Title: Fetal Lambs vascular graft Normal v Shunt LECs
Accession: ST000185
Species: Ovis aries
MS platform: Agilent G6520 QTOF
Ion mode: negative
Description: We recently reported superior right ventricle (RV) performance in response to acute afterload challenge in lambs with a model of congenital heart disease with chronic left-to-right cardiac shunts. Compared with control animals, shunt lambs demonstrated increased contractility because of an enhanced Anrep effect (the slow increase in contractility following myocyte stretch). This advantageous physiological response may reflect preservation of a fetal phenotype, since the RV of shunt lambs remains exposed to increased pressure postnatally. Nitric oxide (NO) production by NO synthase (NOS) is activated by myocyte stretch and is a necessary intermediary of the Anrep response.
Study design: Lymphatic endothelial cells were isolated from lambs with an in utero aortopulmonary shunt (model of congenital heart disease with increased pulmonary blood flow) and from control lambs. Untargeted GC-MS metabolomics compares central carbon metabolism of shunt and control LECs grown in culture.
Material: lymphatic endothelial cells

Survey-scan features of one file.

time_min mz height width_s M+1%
14.29 174.828 7.9e2 41 -
14.30 173.957 1.2e3 21 -
14.30 261.129 1.0e3 6 -
14.30 235.181 8.3e2 23 -
14.32 410.834 1.3e3 14 -
14.34 194.907 1.6e3 8 -
14.34 178.978 1.6e3 15 -
14.34 174.956 1.1e3 8 -
14.35 807.989 1.4e3 253 -
14.35 414.813 1.4e3 45 -
14.35 256.897 1.4e3 38 -
14.35 265.148 1.1e3 67 -
14.35 180.860 9.6e2 19 -
14.45 176.054 1.0e3 5 -
14.45 116.968 8.9e2 6 -
14.54 170.833 1.5e3 107 -
14.54 300.989 9.2e2 14 -
14.55 414.815 1.1e3 5 -
14.57 172.830 1.3e3 186 -
14.57 155.948 9.9e2 10 -
14.59 134.875 1.3e3 54 -
14.59 433.294 1.2e3 13 -
14.59 176.995 1.1e3 22 -
14.59 1033.991 8.8e2 9 -
14.59 325.181 8.2e2 7 -
14.60 138.869 1.1e3 65 -
14.60 400.797 8.9e2 20 -
14.64 180.861 8.0e2 18 -
14.67 408.841 8.0e2 14 -
14.69 168.835 9.8e2 29 -
14.70 310.900 8.8e2 24 -
14.72 258.919 1.2e3 12 -
14.74 807.993 1.2e3 29 -
14.74 414.811 1.2e3 20 -
14.74 227.200 1.0e3 15 -
14.74 325.185 8.7e2 23 -
14.74 867.005 8.2e2 49 39
14.75 580.256 1.5e3 66 -
14.75 262.930 8.3e2 15 -
14.75 138.939 8.1e2 24 -
14.75 192.883 7.7e2 9 -
14.77 780.023 1.1e3 26 -
14.79 201.025 1.4e3 54 -
14.79 882.995 1.2e3 24 -
14.79 396.218 9.5e2 21 -
14.79 407.278 8.9e2 20 -
14.82 410.836 9.7e2 10 -
14.84 424.836 1.2e3 9 -
14.87 282.251 1.3e3 33 -
14.87 412.823 1.2e3 44 -
14.87 416.808 8.8e2 17 -
14.89 261.131 1.0e3 43 -
14.90 258.914 1.1e3 14 -
14.90 174.953 8.4e2 10 -
14.92 256.237 1.3e3 44 -
14.92 192.885 8.5e2 21 -
14.92 194.988 8.1e2 16 -
14.94 691.974 1.1e3 40 -
14.94 420.850 8.0e2 23 -
14.97 408.852 1.2e3 50 -
14.97 178.864 8.6e2 45 -
14.97 407.279 8.3e2 13 -
14.97 416.815 8.2e2 10 -
14.99 424.834 1.2e3 10 -
14.99 284.265 1.1e3 51 -
15.04 286.912 1.2e3 45 -
15.04 310.902 9.3e2 26 -
15.05 227.201 1.2e3 63 -
15.07 396.837 7.7e2 11 -
15.12 410.841 9.7e2 10 -
15.12 264.928 9.1e2 18 -
15.14 116.960 9.8e2 22 -
15.14 233.043 8.5e2 24 -
15.15 252.902 1.4e3 65 -
15.15 174.959 9.0e2 18 -
15.17 311.172 7.7e2 22 -
15.19 243.966 9.6e2 31 -
15.19 978.978 8.4e2 172 -
15.19 234.920 8.1e2 23 -
15.20 258.918 1.2e3 18 -
15.24 254.899 1.5e3 17 -
15.24 141.016 1.3e3 97 -
15.24 422.840 1.1e3 71 -
15.24 330.981 8.8e2 14 -
15.24 882.998 8.7e2 63 -
15.24 438.858 7.9e2 19 -
15.25 115.076 1.1e3 64 -
15.25 424.837 9.8e2 24 -
15.25 426.837 8.2e2 22 -
15.27 807.987 1.4e3 25 -
15.27 336.894 8.7e2 8 -
15.27 233.925 8.6e2 22 -
15.27 350.855 7.9e2 22 -
15.34 396.844 1.1e3 14 -
15.34 311.169 1.0e3 13 -
15.34 194.986 8.9e2 13 -
15.34 581.367 8.1e2 89 -
15.35 168.835 1.3e3 47 -
15.35 116.928 8.7e2 24 -
15.35 426.831 8.5e2 7 -
